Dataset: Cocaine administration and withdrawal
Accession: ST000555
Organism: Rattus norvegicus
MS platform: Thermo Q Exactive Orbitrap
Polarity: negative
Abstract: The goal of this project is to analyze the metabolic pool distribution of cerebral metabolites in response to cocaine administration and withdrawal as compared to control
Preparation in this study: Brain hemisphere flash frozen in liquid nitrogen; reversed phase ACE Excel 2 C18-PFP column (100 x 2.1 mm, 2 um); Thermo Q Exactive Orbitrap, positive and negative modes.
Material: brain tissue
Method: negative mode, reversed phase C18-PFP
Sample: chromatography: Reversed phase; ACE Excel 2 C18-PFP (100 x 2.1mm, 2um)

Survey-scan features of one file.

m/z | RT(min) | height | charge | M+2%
259.1 | 0.59 | 1.6e5 | 1 | 6
356.9 | 0.59 | 1.4e5 | - | -
115.0 | 0.59 | 5.1e4 | 1 | -
147.0 | 0.60 | 1.9e6 | 1 | 1
96.9 | 0.60 | 1.1e6 | - | -
171.1 | 0.60 | 6.7e5 | 1 | -
292.9 | 0.60 | 6.1e5 | - | -
269.0 | 0.60 | 5.9e5 | 1 | 3
366.8 | 0.60 | 4.3e5 | - | -
129.0 | 0.60 | 3.8e5 | 1 | 18
390.7 | 0.60 | 3.0e5 | - | -
87.0 | 0.60 | 1.1e5 | - | -
464.7 | 0.60 | 1.1e5 | 1 | -
117.0 | 0.60 | 1.0e5 | 1 | -
103.0 | 0.60 | 1.0e5 | - | -
133.0 | 0.60 | 9.3e4 | 1 | -
343.0 | 0.60 | 9.3e4 | - | -
488.6 | 0.60 | 9.0e4 | - | -
454.7 | 0.60 | 8.9e4 | 1 | -
245.0 | 0.60 | 7.6e4 | - | -
440.7 | 0.60 | 7.0e4 | - | -
300.1 | 0.60 | 1.6e5 | 1 | -
397.9 | 0.60 | 1.2e5 | - | -
176.9 | 0.60 | 7.0e4 | - | -
495.7 | 0.60 | 6.3e4 | - | -
174.1 | 0.60 | 6.3e4 | 1 | -
161.1 | 0.60 | 5.6e4 | - | -
472.0 | 0.60 | 5.0e4 | - | -
188.0 | 0.61 | 6.2e4 | - | -
531.7 | 0.61 | 4.9e4 | - | -
528.6 | 0.61 | 4.9e4 | - | -
258.1 | 0.62 | 2.1e5 | - | -
102.0 | 0.62 | 1.7e5 | - | -
132.0 | 0.62 | 1.6e5 | - | -
430.8 | 0.62 | 1.3e5 | 1 | -
140.1 | 0.62 | 6.8e4 | - | -
238.0 | 0.62 | 5.7e4 | - | -
386.9 | 0.62 | 5.4e4 | 1 | 23
504.9 | 0.62 | 5.2e4 | - | -
333.1 | 0.62 | 2.2e6 | 1 | 3
146.0 | 0.62 | 1.8e6 | - | -
289.1 | 0.62 | 1.2e5 | 1 | -
128.0 | 0.62 | 9.2e4 | - | -
399.1 | 0.62 | 6.6e4 | - | -
666.9 | 0.62 | 5.8e4 | 1 | -
218.1 | 0.62 | 4.8e4 | - | -
195.1 | 0.63 | 2.2e6 | 1 | 2
257.1 | 0.63 | 3.9e4 | - | -
165.0 | 0.64 | 3.0e5 | - | -
135.0 | 0.64 | 1.5e5 | - | -
104.1 | 0.65 | 1.9e5 | - | -
245.0 | 0.65 | 1.7e5 | 1 | -
313.9 | 0.65 | 4.7e4 | - | -
208.0 | 0.65 | 4.6e4 | - | -
189.0 | 0.65 | 4.3e4 | - | -
89.0 | 0.66 | 1.6e6 | 1 | -
124.0 | 0.66 | 4.3e5 | - | -
266.8 | 0.66 | 8.1e4 | - | -
236.1 | 0.66 | 7.1e4 | 1 | -
382.7 | 0.66 | 5.2e4 | - | -
335.9 | 0.66 | 5.1e4 | - | -
183.0 | 0.66 | 4.6e4 | - | -
360.9 | 0.66 | 4.4e4 | 1 | -
350.7 | 0.66 | 4.3e4 | - | -
545.7 | 0.66 | 4.0e4 | - | -
188.0 | 0.66 | 3.9e4 | - | -
229.0 | 0.66 | 3.9e4 | - | -
214.1 | 0.66 | 7.0e5 | 1 | 4
88.0 | 0.66 | 4.0e5 | - | -
311.0 | 0.66 | 4.6e4 | 1 | -
201.0 | 0.66 | 3.8e4 | - | -
118.0 | 0.67 | 7.5e5 | - | -
305.1 | 0.67 | 2.4e5 | 1 | 12
145.0 | 0.67 | 1.8e5 | - | -
304.1 | 0.67 | 6.8e4 | - | -
401.0 | 0.67 | 6.6e4 | - | -
275.1 | 0.67 | 5.4e4 | - | -
276.2 | 0.67 | 4.8e4 | - | -
388.3 | 0.67 | 4.7e4 | - | -
298.1 | 0.68 | 3.1e5 | 1 | -
393.9 | 0.68 | 1.1e5 | 1 | 22
268.1 | 0.68 | 9.4e4 | - | -
286.1 | 0.68 | 8.2e4 | - | -
269.1 | 0.68 | 7.4e4 | - | -
318.1 | 0.68 | 7.2e4 | 1 | -
260.8 | 0.68 | 6.9e4 | 1 | -
435.9 | 0.68 | 5.6e4 | - | -
278.9 | 0.68 | 5.1e4 | - | -
251.0 | 0.68 | 4.5e4 | - | -
131.1 | 0.68 | 4.0e4 | - | -
179.0 | 0.68 | 2.0e6 | 1 | 12
186.1 | 0.68 | 7.0e5 | 1 | -
366.1 | 0.68 | 4.0e5 | 1 | 10
358.9 | 0.68 | 3.3e5 | 1 | -
185.1 | 0.68 | 2.7e5 | - | -
325.1 | 0.68 | 2.6e5 | 1 | 9
119.0 | 0.68 | 2.3e5 | - | -
161.0 | 0.68 | 1.9e5 | - | -
101.0 | 0.68 | 1.6e5 | 1 | -
332.1 | 0.68 | 1.6e5 | - | -
113.0 | 0.68 | 1.5e5 | - | -
373.1 | 0.68 | 1.4e5 | 1 | -
404.0 | 0.68 | 9.3e4 | - | -
397.0 | 0.68 | 9.1e4 | - | -
117.0 | 0.68 | 9.1e4 | - | -
372.1 | 0.68 | 8.7e4 | - | -
92.0 | 0.68 | 7.0e4 | - | -
143.0 | 0.68 | 6.3e4 | - | -
381.0 | 0.68 | 6.3e4 | 1 | -
93.1 | 0.68 | 6.1e4 | - | -
388.1 | 0.68 | 5.9e4 | - | -
403.0 | 0.68 | 5.6e4 | - | -
123.1 | 0.68 | 4.8e4 | - | -
442.0 | 0.68 | 4.1e4 | - | -
410.9 | 0.68 | 3.8e4 | - | -
250.1 | 0.69 | 1.1e5 | - | -
184.1 | 0.69 | 6.1e4 | - | -
105.1 | 0.69 | 5.9e4 | - | -
149.0 | 0.69 | 5.9e4 | - | -
280.0 | 0.69 | 4.7e4 | - | -
164.1 | 0.70 | 3.1e5 | 1 | -
344.0 | 0.70 | 2.6e5 | 1 | 13
87.0 | 0.70 | 1.4e5 | - | -
351.1 | 0.70 | 1.1e5 | - | -
222.0 | 0.70 | 6.1e4 | - | -
352.3 | 0.70 | 5.7e4 | - | -
429.9 | 0.70 | 4.2e4 | - | -
350.1 | 0.70 | 3.9e4 | - | -
155.0 | 0.70 | 5.5e5 | 1 | 4
128.0 | 0.70 | 4.7e5 | - | -
308.0 | 0.70 | 1.9e5 | 1 | -
376.1 | 0.70 | 1.7e5 | - | -
315.1 | 0.70 | 1.1e5 | - | -
353.1 | 0.70 | 8.4e4 | - | -
347.0 | 0.70 | 8.3e4 | 1 | 29
385.0 | 0.70 | 5.0e4 | - | -
375.1 | 0.70 | 4.8e4 | - | -
369.2 | 0.70 | 3.8e4 | - | -
173.1 | 0.71 | 4.4e5 | 1 | 10
357.0 | 0.71 | 1.0e5 | - | -
515.1 | 0.72 | 8.1e4 | 1 | -
543.9 | 0.72 | 4.2e4 | - | -
167.0 | 0.72 | 5.2e6 | 1 | 1
335.0 | 0.72 | 1.4e6 | 1 | -
676.6 | 0.72 | 6.4e4 | 1 | -
773.8 | 0.72 | 3.9e4 | - | -
91.0 | 0.73 | 2.6e6 | 1 | -
135.0 | 0.73 | 2.8e5 | 1 | 5
954.1 | 0.73 | 5.9e4 | 1 | -
322.0 | 0.73 | 4.3e4 | - | -
774.6 | 0.73 | 4.0e4 | - | -
154.0 | 0.74 | 6.0e5 | - | -
509.0 | 0.74 | 2.4e5 | 1 | 4
611.9 | 0.74 | 1.1e5 | 1 | -
437.9 | 0.74 | 6.2e4 | 1 | -
779.9 | 0.74 | 5.2e4 | 1 | 10
183.1 | 0.74 | 5.1e4 | - | -
496.1 | 0.74 | 1.5e5 | 1 | 7
682.9 | 0.74 | 1.5e5 | 1 | -
161.1 | 0.74 | 1.1e5 | - | -
715.0 | 0.74 | 7.1e4 | 1 | 9
786.0 | 0.74 | 6.3e4 | 1 | 23
443.9 | 0.74 | 6.2e4 | - | -
889.1 | 0.74 | 5.5e4 | 1 | 11
599.0 | 0.74 | 5.0e4 | - | -
207.9 | 0.74 | 4.4e4 | 1 | -
341.0 | 0.75 | 5.2e5 | 1 | 5
221.1 | 0.75 | 4.0e4 | - | -
114.0 | 0.76 | 5.1e5 | 1 | -
375.0 | 0.76 | 8.6e4 | - | -
166.0 | 0.77 | 7.5e4 | - | -
347.1 | 0.77 | 4.4e4 | 1 | -
158.1 | 0.77 | 4.3e4 | - | -
316.2 | 0.80 | 4.5e4 | 1 | 9
253.1 | 0.80 | 1.1e6 | 1 | 2
507.0 | 0.80 | 1.1e5 | 1 | 6
408.0 | 0.80 | 5.0e4 | 1 | -
427.0 | 0.81 | 8.7e4 | 1 | -
173.1 | 0.82 | 1.2e5 | - | -
677.1 | 0.83 | 6.7e4 | 1 | 16
503.1 | 0.84 | 1.0e6 | 1 | 5
341.0 | 0.85 | 4.8e4 | - | -
389.1 | 0.86 | 1.0e5 | 1 | 4
197.1 | 0.86 | 4.1e4 | 1 | -
116.0 | 0.87 | 5.5e5 | 1 | 1
196.1 | 0.87 | 6.5e4 | - | -
179.0 | 0.90 | 1.7e5 | 1 | -
151.0 | 0.92 | 6.6e5 | 1 | 1
304.0 | 0.92 | 1.1e5 | 1 | 6
235.0 | 0.92 | 4.8e4 | - | -
817.0 | 0.93 | 8.6e4 | 1 | 14
665.1 | 0.94 | 6.9e5 | 1 | 7
382.1 | 0.94 | 1.5e5 | 1 | 4
415.2 | 0.97 | 7.7e4 | 1 | 5
190.1 | 0.98 | 5.4e4 | 1 | -
665.1 | 1.01 | 5.8e5 | 1 | 7
283.1 | 1.01 | 8.9e4 | 1 | 2
201.1 | 1.01 | 4.3e4 | 1 | -
226.1 | 1.03 | 6.2e4 | 1 | -
305.1 | 1.03 | 4.7e4 | 1 | 4
